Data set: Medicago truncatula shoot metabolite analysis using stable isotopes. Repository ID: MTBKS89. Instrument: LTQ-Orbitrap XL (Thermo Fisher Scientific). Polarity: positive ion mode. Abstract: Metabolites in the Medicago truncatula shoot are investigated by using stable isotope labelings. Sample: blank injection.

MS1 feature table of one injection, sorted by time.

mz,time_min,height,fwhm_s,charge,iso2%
268.206,17.17,7.7e3,104,-,-
125.988,17.21,1.5e4,19,-,-
181.986,17.25,2.8e4,535,-,-
178.561,17.25,9.6e3,57,-,-
316.197,17.25,9.0e3,14,-,-
316.914,17.29,1.4e4,47,-,-
176.972,17.29,1.2e4,118,-,-
145.930,17.29,9.1e3,99,-,-
242.035,17.29,8.6e3,75,-,-
270.155,17.33,2.5e4,9,-,-
275.110,17.33,1.7e4,12,-,-
253.128,17.33,1.2e4,12,-,-
271.917,17.37,1.8e4,480,-,-
210.964,17.41,2.8e4,644,-,-
312.013,17.41,8.3e3,68,-,-
187.003,17.45,1.8e4,402,-,-
906.260,17.45,8.5e3,422,-,-
172.977,17.49,9.3e3,216,-,-
191.954,17.49,9.2e3,52,-,-
182.962,17.53,1.1e4,368,-,-
347.298,17.53,1.1e4,82,-,-
222.149,17.53,9.2e3,28,-,-
252.018,17.53,8.1e3,52,-,-
200.184,17.57,1.7e4,82,-,-
576.832,17.60,8.6e3,28,-,-
165.112,17.64,1.8e4,131,-,-
167.053,17.64,1.7e4,63,-,-
209.138,17.64,1.2e4,73,-,-
576.859,17.64,8.3e3,23,-,-
465.362,17.64,8.1e3,349,-,-
128.951,17.68,1.4e4,111,-,-
225.996,17.68,1.4e4,313,-,-
576.767,17.68,9.0e3,14,-,-
176.013,17.72,2.7e4,435,-,-
118.123,17.76,9.6e3,30,-,-
171.146,17.76,9.3e3,68,-,-
153.033,17.76,8.4e3,59,-,-
134.036,17.84,1.2e4,19,-,-
289.237,17.84,1.2e4,128,-,-
230.946,17.84,8.5e3,49,-,-
112.018,17.88,2.4e4,33,-,-
195.993,17.88,1.7e4,384,-,-
100.510,17.88,1.4e4,64,-,-
154.967,17.88,1.2e4,546,-,-
288.920,17.88,1.2e4,94,-,-
122.528,17.88,1.2e4,16,-,-
259.050,17.88,9.7e3,116,-,-
303.884,17.88,9.0e3,21,-,-
184.986,17.92,2.4e4,89,-,-
270.634,17.92,2.2e4,52,-,-
223.013,17.92,1.5e4,59,-,-
257.968,17.96,7.9e3,79,-,-
171.006,18.04,1.9e4,548,-,-
200.280,18.04,1.4e4,33,-,-
397.191,18.04,8.5e3,73,-,-
577.059,18.07,1.4e4,24,-,-
233.967,18.07,1.3e4,145,-,-
199.997,18.11,2.5e4,575,-,-
117.091,18.11,2.1e4,232,-,-
577.035,18.11,9.7e3,31,-,-
288.175,18.16,8.4e3,609,-,-
200.972,18.20,3.0e4,54,1,-
376.038,18.20,1.3e4,21,-,-
148.060,18.20,9.1e3,33,-,-
378.035,18.20,9.0e3,42,-,-
576.987,18.20,8.8e3,24,-,-
190.979,18.20,8.2e3,45,-,-
211.169,18.20,8.2e3,104,-,-
577.125,18.20,7.7e3,42,-,-
195.091,18.23,1.5e4,16,-,-
255.219,18.23,1.3e4,28,-,-
195.084,18.23,1.3e4,47,-,-
172.019,18.23,1.2e4,61,-,-
186.981,18.23,9.8e3,50,-,-
577.017,18.23,9.4e3,21,-,-
188.637,18.23,9.1e3,177,-,-
171.147,18.23,8.3e3,14,-,-
201.110,18.27,1.4e4,38,-,-
272.151,18.31,1.5e4,28,-,-
178.134,18.31,1.4e4,19,-,-
171.152,18.31,9.3e3,45,-,-
244.191,18.31,8.8e3,82,-,-
577.184,18.39,8.3e3,43,-,-
159.006,18.43,2.0e4,302,-,-
145.068,18.43,1.4e4,87,-,-
577.093,18.43,9.8e3,38,-,-
577.108,18.43,8.0e3,21,-,-
319.136,18.47,1.5e4,9,-,-
103.095,18.47,1.1e4,67,-,-
577.070,18.47,9.9e3,12,-,-
577.233,18.51,9.5e3,28,-,-
577.302,18.51,9.3e3,19,-,-
209.981,18.51,8.5e3,28,-,-
195.091,18.55,1.3e4,100,-,-
167.016,18.55,1.1e4,47,-,-
338.146,18.59,1.2e4,21,-,-
270.124,18.63,1.0e4,12,-,-
195.084,18.63,9.6e3,14,-,-
120.110,18.63,8.5e3,118,-,-
241.180,18.66,8.4e3,24,-,-
118.123,18.74,1.2e4,38,-,-
298.034,18.74,8.5e3,22,-,-
183.988,18.78,9.3e3,90,-,-
288.922,18.78,8.6e3,20,-,-
149.081,18.78,8.6e3,50,-,-
122.060,18.78,7.9e3,52,-,-
577.135,18.78,7.7e3,26,-,-
227.164,18.86,1.9e4,6,-,-
227.186,18.86,1.6e4,8,-,-
270.191,18.86,1.4e4,15,-,-
188.623,18.86,1.2e4,175,-,-
188.637,18.86,9.8e3,309,-,-
188.641,18.86,8.5e3,224,-,-
209.165,18.89,3.0e4,10,-,-
114.091,18.89,2.5e4,10,-,-
576.974,18.89,1.2e4,41,-,-
273.230,18.89,1.0e4,8,-,-
285.229,18.89,1.0e4,8,-,-
275.147,18.89,1.0e4,15,-,-
188.641,18.89,9.8e3,163,-,-
188.615,18.89,9.2e3,341,-,-
188.645,18.89,9.2e3,71,-,-
188.620,18.89,9.0e3,420,-,-
125.980,18.89,8.1e3,20,-,-
188.606,18.89,8.1e3,116,-,-
258.218,18.92,2.1e4,10,-,-
227.166,18.92,2.1e4,10,-,-
253.165,18.92,1.8e4,13,-,-
311.128,18.92,1.6e4,8,-,-
188.633,18.92,1.1e4,64,-,-
227.201,18.92,1.1e4,8,-,-
188.625,18.92,1.1e4,206,-,-
188.632,18.92,1.1e4,135,-,-
801.125,18.92,9.3e3,95,-,-
188.609,18.92,8.1e3,294,-,-
110.009,18.95,1.5e4,90,-,-
218.139,18.95,9.2e3,69,-,-
576.997,18.95,8.1e3,15,-,-
236.143,19.03,2.3e4,1218,-,-
201.112,19.03,1.3e4,60,-,-
223.094,19.03,7.7e3,50,-,-
288.920,19.15,1.2e4,174,-,-
290.196,19.19,8.7e3,19,-,-
246.170,19.23,1.5e4,29,-,-
171.102,19.27,1.1e4,54,-,-
356.254,19.35,1.3e4,10,-,-
358.207,19.39,3.1e4,9,-,-
156.138,19.39,8.8e3,97,-,-
341.121,19.46,1.8e4,9,-,-
200.277,19.50,1.3e4,12,-,-
576.897,19.50,8.4e3,17,-,-
234.128,19.58,9.4e3,458,-,-
179.128,19.66,1.6e4,71,-,-
577.095,19.70,9.9e3,33,-,-
159.149,19.74,2.1e4,9,-,-
239.070,19.74,1.8e4,9,-,-
126.555,19.74,1.6e4,9,-,-
223.154,19.74,1.2e4,55,-,-
188.619,19.74,8.2e3,86,-,-
195.092,19.78,1.3e4,21,-,-
245.136,19.78,9.8e3,19,-,-
167.016,19.78,8.9e3,50,-,-
229.142,19.78,8.9e3,272,-,-
188.130,19.78,8.9e3,78,-,-
314.217,19.82,3.2e4,16,-,-
156.102,19.82,2.1e4,9,-,-
270.124,19.82,1.4e4,14,-,-
297.191,19.82,1.0e4,12,-,-
249.158,19.82,8.6e3,12,-,-
168.026,19.82,8.5e3,107,-,-
371.228,19.85,2.6e4,14,-,-
577.079,19.94,1.0e4,31,-,-
277.922,19.94,9.5e3,115,-,-
183.988,19.94,7.8e3,52,-,-
577.163,20.01,9.1e3,17,-,-
577.150,20.05,8.5e3,33,-,-
151.112,20.05,8.3e3,363,-,-
229.097,20.09,1.2e4,22,-,-
296.147,20.09,1.1e4,167,-,-
348.202,20.09,9.1e3,69,-,-
118.123,20.09,8.0e3,36,-,-
402.233,20.17,2.5e4,10,-,-
195.084,20.17,1.3e4,29,-,-
195.093,20.17,1.0e4,31,-,-
202.043,20.25,1.3e4,17,-,-
576.981,20.29,9.2e3,22,-,-
256.146,20.33,1.2e4,74,-,-
239.212,20.33,9.0e3,17,-,-
190.993,20.37,1.8e4,488,-,-
577.002,20.41,8.7e3,22,-,-
287.081,20.49,2.0e4,10,-,-
200.277,20.49,1.4e4,43,-,-
577.019,20.49,9.3e3,29,-,-
213.111,20.49,7.9e3,38,-,-
437.236,20.53,2.3e4,10,-,-
415.254,20.53,1.9e4,10,-,-
191.128,20.57,1.2e4,19,-,-
175.036,20.57,8.3e3,31,-,-
358.244,20.61,2.0e4,12,-,-
121.034,20.61,8.5e3,112,-,-
